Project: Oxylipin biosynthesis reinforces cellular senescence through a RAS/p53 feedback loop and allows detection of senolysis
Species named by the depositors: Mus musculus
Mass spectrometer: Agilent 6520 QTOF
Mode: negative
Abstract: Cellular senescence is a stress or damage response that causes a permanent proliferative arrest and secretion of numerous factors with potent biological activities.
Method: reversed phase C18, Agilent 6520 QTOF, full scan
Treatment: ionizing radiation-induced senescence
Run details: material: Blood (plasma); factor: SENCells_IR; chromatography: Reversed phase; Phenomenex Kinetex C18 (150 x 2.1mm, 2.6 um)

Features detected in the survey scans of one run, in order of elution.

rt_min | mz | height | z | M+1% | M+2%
29.29 | 595.505 | 1.4e3 | - | - | -
29.29 | 869.587 | 1.3e3 | - | - | -
29.29 | 691.573 | 1.2e3 | - | - | -
29.29 | 273.135 | 1.1e3 | - | - | -
29.29 | 637.283 | 1.0e3 | - | - | -
29.29 | 907.708 | 9.3e2 | - | - | -
29.31 | 337.306 | 2.0e3 | - | - | -
29.34 | 810.532 | 1.9e3 | - | - | -
29.34 | 851.611 | 1.8e3 | - | - | -
29.34 | 864.603 | 1.4e3 | - | - | -
29.34 | 936.576 | 1.2e3 | - | - | -
29.34 | 495.401 | 1.1e3 | - | - | -
29.34 | 798.532 | 8.0e2 | - | - | -
29.34 | 285.156 | 7.8e2 | - | - | -
29.36 | 465.430 | 2.0e3 | - | - | -
29.36 | 723.549 | 1.4e3 | - | - | -
29.36 | 171.065 | 1.2e3 | - | - | -
29.36 | 605.511 | 8.1e2 | - | - | -
29.36 | 635.518 | 8.0e2 | - | - | -
29.36 | 837.645 | 7.6e2 | - | - | -
29.38 | 1055.952 | 2.0e3 | - | - | -
29.38 | 794.573 | 1.0e3 | - | - | -
29.38 | 135.079 | 9.9e2 | - | - | -
29.38 | 205.158 | 8.3e2 | - | - | -
29.39 | 892.612 | 1.6e3 | - | - | -
29.39 | 811.546 | 1.4e3 | - | - | -
29.39 | 390.311 | 1.4e3 | - | - | -
29.39 | 905.648 | 1.4e3 | - | - | -
29.39 | 804.448 | 1.1e3 | - | - | -
29.39 | 875.144 | 9.2e2 | - | - | -
29.39 | 590.269 | 7.9e2 | - | - | -
29.41 | 563.516 | 1.5e3 | - | - | -
29.43 | 139.109 | 1.8e3 | - | - | -
29.43 | 330.288 | 1.3e3 | - | - | -
29.43 | 151.076 | 1.3e3 | - | - | -
29.43 | 707.586 | 1.1e3 | - | - | -
29.43 | 693.588 | 9.3e2 | - | - | -
29.43 | 621.520 | 8.7e2 | - | - | -
29.43 | 185.115 | 8.2e2 | - | - | -
29.43 | 118.059 | 8.0e2 | - | - | -
